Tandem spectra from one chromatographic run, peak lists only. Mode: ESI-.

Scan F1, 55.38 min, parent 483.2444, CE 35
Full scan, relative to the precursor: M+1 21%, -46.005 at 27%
strong (>30%): 437.278

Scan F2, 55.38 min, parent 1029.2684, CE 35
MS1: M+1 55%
strong (>30%): 986.225
medium (5-30%): 679.120 801.374 906.774 954.406 1011.377
weak (<5%): 534.392 859.237 926.363

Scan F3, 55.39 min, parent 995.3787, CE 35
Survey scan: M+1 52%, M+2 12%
strong (>30%): 545.481 602.254 686.106 807.593 834.419 850.241 896.228 942.730 951.843 952.543 960.799 977.822 979.044
medium (5-30%): 427.452 443.925 486.302 487.238 524.459 606.145 640.298 647.073 688.374 689.254 713.174 789.200 790.480 802.259 832.228 856.884 902.892 910.480 933.515 946.528 964.161 965.650 976.720

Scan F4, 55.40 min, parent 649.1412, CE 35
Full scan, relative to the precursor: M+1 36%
strong (>30%): 186.131 547.338 616.019 631.032
medium (5-30%): 417.286 427.284 502.304 523.710 548.320 572.120 604.344 605.500 607.514 620.533
weak (<5%): 270.242

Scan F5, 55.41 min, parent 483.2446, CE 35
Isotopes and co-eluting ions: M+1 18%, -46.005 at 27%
strong (>30%): 437.360

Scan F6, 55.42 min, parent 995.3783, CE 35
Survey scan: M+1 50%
strong (>30%): 545.255 637.285 653.473 688.226 790.446 934.350 951.780 952.550
medium (5-30%): 325.301 358.167 378.274 481.273 512.195 524.319 548.344 582.989 587.559 633.765 644.449 684.161 715.740 728.978 739.584 772.167 789.376 820.526 850.384 908.720 920.089 924.321 933.379 936.581 948.548 966.527 977.126 978.107

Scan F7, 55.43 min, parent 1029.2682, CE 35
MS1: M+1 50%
strong (>30%): 855.579 945.409 986.483 987.279 1003.613 1011.755 1013.326
medium (5-30%): 592.973 605.474 714.422 760.949 886.804 909.600 967.694 991.973 999.351

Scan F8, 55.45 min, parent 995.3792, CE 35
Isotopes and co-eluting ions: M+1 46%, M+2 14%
strong (>30%): 416.487 431.373 743.006 789.578 790.424 815.634 817.449 908.799 910.361 924.423 952.728
medium (5-30%): 384.958 427.193 448.190 563.382 639.755 670.261 686.202 688.260 702.498 770.787 788.201 829.393 873.771 915.571 963.918 977.510
weak (<5%): 600.112

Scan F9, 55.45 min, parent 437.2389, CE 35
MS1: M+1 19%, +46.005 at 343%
strong (>30%): 305.278
medium (5-30%): 161.038
weak (<5%): 233.133

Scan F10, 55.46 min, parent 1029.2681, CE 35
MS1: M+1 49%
strong (>30%): 455.186 675.281 987.449 1011.975
medium (5-30%): 507.230 511.447 530.251 531.172 553.354 633.753 674.402 728.963 737.758 802.203 820.437 855.425 872.780 902.552 927.536 945.677 974.790 1008.609 1013.149
weak (<5%): 515.451 844.432

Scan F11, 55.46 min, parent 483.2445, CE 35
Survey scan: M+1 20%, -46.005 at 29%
strong (>30%): 437.259 438.374
medium (5-30%): 469.128
weak (<5%): 243.192

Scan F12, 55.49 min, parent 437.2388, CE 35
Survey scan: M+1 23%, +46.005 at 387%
strong (>30%): 305.282
medium (5-30%): 161.044
weak (<5%): 233.094

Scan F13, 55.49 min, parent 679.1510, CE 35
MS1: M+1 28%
strong (>30%): 503.424
medium (5-30%): 502.460 635.470 660.367 661.372
weak (<5%): 501.480 634.656 646.357

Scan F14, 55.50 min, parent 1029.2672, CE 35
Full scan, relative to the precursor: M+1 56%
strong (>30%): 603.328 643.262 675.175 729.082 855.636 868.123 869.450 920.444 987.388 1012.302
medium (5-30%): 425.269 441.235 449.312 565.095 657.002 723.388 769.623 798.494 895.350 911.556 954.564 986.500 989.705
weak (<5%): 1012.932

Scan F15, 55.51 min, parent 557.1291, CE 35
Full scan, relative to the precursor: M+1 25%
strong (>30%): 513.144
medium (5-30%): 471.173
weak (<5%): 349.193

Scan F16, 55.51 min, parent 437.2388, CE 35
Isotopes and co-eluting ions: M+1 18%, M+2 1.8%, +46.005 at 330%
strong (>30%): 305.260
medium (5-30%): 160.923
weak (<5%): 233.170

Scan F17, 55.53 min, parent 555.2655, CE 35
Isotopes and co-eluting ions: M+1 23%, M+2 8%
strong (>30%): 361.052 508.976
medium (5-30%): 293.035 315.343 365.372 391.214 419.346 465.450 526.132 527.390 537.389
weak (<5%): 429.338 509.589

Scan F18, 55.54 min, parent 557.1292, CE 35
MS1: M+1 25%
strong (>30%): 513.116
weak (<5%): 163.030 349.225 471.218

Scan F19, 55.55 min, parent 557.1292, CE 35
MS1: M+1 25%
strong (>30%): 513.140 514.215
weak (<5%): 163.037 349.160 470.276 471.207 472.115

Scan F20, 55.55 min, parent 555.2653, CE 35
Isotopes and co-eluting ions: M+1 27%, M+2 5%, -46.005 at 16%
strong (>30%): 391.205 509.043
medium (5-30%): 360.966 375.303 463.240 479.223 493.796 538.158
weak (<5%): 325.856 392.298 511.578 537.296

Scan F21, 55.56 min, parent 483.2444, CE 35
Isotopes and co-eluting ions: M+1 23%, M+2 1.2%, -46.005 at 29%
strong (>30%): 437.329 438.392

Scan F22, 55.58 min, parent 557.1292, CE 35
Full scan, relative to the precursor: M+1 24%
strong (>30%): 513.149
weak (<5%): 349.107 471.164

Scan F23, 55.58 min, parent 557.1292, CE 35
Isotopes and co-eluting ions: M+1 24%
strong (>30%): 513.159 514.238
medium (5-30%): 472.213
weak (<5%): 350.151 470.268

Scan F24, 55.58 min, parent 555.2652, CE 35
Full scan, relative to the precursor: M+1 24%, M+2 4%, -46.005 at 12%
strong (>30%): 509.227
medium (5-30%): 281.177 391.269 537.300
weak (<5%): 285.032 313.340 346.072 365.238 367.336 435.098 465.393 494.201 496.713 513.207 527.570

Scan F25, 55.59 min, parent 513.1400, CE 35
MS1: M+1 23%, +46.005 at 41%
strong (>30%): 162.990 349.137 469.256
medium (5-30%): 325.146 409.292
weak (<5%): 144.936 187.167 307.237 423.887

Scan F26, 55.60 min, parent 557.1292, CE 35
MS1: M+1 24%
strong (>30%): 515.311
weak (<5%): 473.162 499.315 513.223 540.986

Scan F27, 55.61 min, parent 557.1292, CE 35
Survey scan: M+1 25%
strong (>30%): 513.162 514.200
weak (<5%): 163.075 350.154 471.155 472.115

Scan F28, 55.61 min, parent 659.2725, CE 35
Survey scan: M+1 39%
strong (>30%): 536.246 609.336 627.381 641.386
medium (5-30%): 504.301 567.383 599.237
weak (<5%): 583.388 615.247 626.663

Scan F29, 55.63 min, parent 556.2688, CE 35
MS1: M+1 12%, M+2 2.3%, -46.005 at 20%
strong (>30%): 240.232 288.042 408.028 422.209 431.374 511.195 526.583 528.494 538.468
medium (5-30%): 287.167 373.300 380.136 390.212 394.390 425.306 483.234 496.857 510.377

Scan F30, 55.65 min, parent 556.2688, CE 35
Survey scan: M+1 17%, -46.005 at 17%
strong (>30%): 510.401 514.501 538.547
medium (5-30%): 355.102 359.262 444.283 459.122 473.718 494.468 502.811 512.349 526.347
weak (<5%): 292.050 400.849

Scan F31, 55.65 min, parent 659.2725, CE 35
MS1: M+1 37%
strong (>30%): 536.245 627.268 641.247
medium (5-30%): 504.232 567.349 583.285 599.337 609.364
weak (<5%): 496.229 565.287 597.145 615.344

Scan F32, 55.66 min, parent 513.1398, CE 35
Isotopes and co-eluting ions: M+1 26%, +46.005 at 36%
strong (>30%): 163.006 349.117 469.276
medium (5-30%): 325.239 367.083 390.127 409.148 417.363 468.213 470.520 485.207
weak (<5%): 187.007 253.242 289.178 306.948 308.306 341.400 388.331 397.387 424.181 450.366 477.445 483.011 490.689 498.382 504.071

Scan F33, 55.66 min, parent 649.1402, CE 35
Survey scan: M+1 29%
strong (>30%): 564.194 606.106
medium (5-30%): 214.132 272.061 293.194 298.115 377.398 400.078 403.060 432.276 439.005 473.402 474.433 482.270 487.591 491.369 495.334 500.295 527.980 538.297 539.576 554.052 556.459 587.281 589.329 590.318 596.241 604.330 606.862 610.541 614.447 617.466 618.214 623.865 631.264 632.243

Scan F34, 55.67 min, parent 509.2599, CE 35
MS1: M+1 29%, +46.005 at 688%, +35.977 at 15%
strong (>30%): 421.322
medium (5-30%): 439.347
weak (<5%): 199.188 233.109 289.299 307.295 347.194 377.307 403.376 476.220 491.358

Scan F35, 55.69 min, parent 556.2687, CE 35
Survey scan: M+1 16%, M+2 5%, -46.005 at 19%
strong (>30%): 493.333 506.235 508.733 510.324 512.221 538.286
medium (5-30%): 230.291 244.099 253.097 269.033 324.154 345.201 359.171 389.226 439.793 444.875 460.308 480.226 524.479 526.778 528.662 539.391
weak (<5%): 520.417

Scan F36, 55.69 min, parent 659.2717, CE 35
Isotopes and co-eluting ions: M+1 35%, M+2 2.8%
strong (>30%): 536.291
medium (5-30%): 504.218 567.378 599.263 609.263 627.250 641.374
weak (<5%): 583.373 615.322

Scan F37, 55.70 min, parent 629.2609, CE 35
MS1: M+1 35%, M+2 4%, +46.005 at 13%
strong (>30%): 585.346
medium (5-30%): 611.376
weak (<5%): 541.419 557.281

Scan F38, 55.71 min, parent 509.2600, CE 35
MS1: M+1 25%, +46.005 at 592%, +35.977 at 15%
strong (>30%): 421.356
medium (5-30%): 199.165 275.101 347.278 439.271 491.236
weak (<5%): 257.179 289.121 307.183 377.236 403.217 465.268

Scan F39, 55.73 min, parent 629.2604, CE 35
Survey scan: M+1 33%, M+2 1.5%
strong (>30%): 585.414
medium (5-30%): 611.395
weak (<5%): 597.495 610.500

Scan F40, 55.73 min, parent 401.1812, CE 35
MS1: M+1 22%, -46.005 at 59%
strong (>30%): 269.093 357.141 365.287 383.284 386.234
medium (5-30%): 158.894 216.006 217.061 220.976 253.238 267.113 268.160 286.094 299.127 305.231 313.164 327.200 341.173 355.035 359.221 369.280 373.230 374.338
weak (<5%): 160.841 297.302 325.279 370.457 379.768

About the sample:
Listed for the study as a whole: Petroselinum crispum, blank sample
Mass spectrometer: LTQ-FT (Thermo Fisher Scientific)
Sample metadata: cultivar: Paramount; tissue: shoot; organism: Petroselinum crispum; treatment: cultivation shelf grown, 34S labeled
Dataset: LC-MS analysis of parsley
